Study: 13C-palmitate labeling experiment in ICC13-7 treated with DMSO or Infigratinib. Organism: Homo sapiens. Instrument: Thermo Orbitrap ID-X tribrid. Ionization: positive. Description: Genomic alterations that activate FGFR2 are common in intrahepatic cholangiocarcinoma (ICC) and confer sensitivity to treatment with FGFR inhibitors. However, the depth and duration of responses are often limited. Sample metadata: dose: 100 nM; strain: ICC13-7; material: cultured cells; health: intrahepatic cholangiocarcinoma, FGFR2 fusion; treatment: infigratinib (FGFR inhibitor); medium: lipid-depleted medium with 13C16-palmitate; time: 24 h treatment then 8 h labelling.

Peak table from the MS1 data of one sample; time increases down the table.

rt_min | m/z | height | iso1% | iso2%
10.02 | 390.163 | 1.4e2 | - | -
10.10 | 261.088 | 1.6e2 | - | -
10.17 | 384.176 | 3.4e2 | - | -
10.17 | 392.124 | 9.2e1 | - | -
10.25 | 397.115 | 4.1e2 | - | -
10.33 | 395.160 | 1.6e2 | - | -
10.40 | 393.120 | 4.5e2 | - | -
10.40 | 379.169 | 4.2e2 | 34 | -
10.40 | 378.147 | 2.2e2 | - | -
10.40 | 290.134 | 1.1e2 | - | -
10.48 | 383.129 | 4.7e2 | - | -
10.48 | 370.116 | 2.6e2 | - | -
10.48 | 341.168 | 1.6e2 | - | -
10.48 | 397.169 | 1.4e2 | - | -
10.48 | 373.671 | 1.3e2 | - | -
10.48 | 343.153 | 1.1e2 | - | -
10.48 | 337.153 | 1.1e2 | - | -
10.56 | 371.154 | 3.1e2 | - | -
10.56 | 391.169 | 1.9e2 | - | -
10.56 | 389.172 | 1.4e2 | - | -
10.56 | 373.174 | 1.1e2 | - | -
10.56 | 212.095 | 1.0e2 | - | -
10.63 | 205.104 | 4.4e2 | - | -
10.63 | 235.061 | 3.9e2 | - | -
10.63 | 365.107 | 2.3e2 | - | -
10.63 | 229.104 | 2.2e2 | - | -
10.63 | 367.169 | 1.8e2 | - | -
10.63 | 374.166 | 1.5e2 | - | -
10.71 | 289.141 | 2.3e2 | - | -
10.86 | 301.141 | 1.1e2 | - | -
11.17 | 383.129 | 3.9e2 | - | -
11.17 | 394.158 | 3.1e2 | - | -
11.17 | 385.126 | 1.4e2 | - | -
11.25 | 277.084 | 2.4e2 | - | -
11.25 | 397.189 | 1.5e2 | - | -
11.25 | 372.114 | 1.2e2 | - | -
11.25 | 387.174 | 1.1e2 | - | -
11.33 | 391.159 | 3.4e2 | - | -
11.33 | 366.166 | 2.6e2 | - | -
11.33 | 376.147 | 2.3e2 | - | -
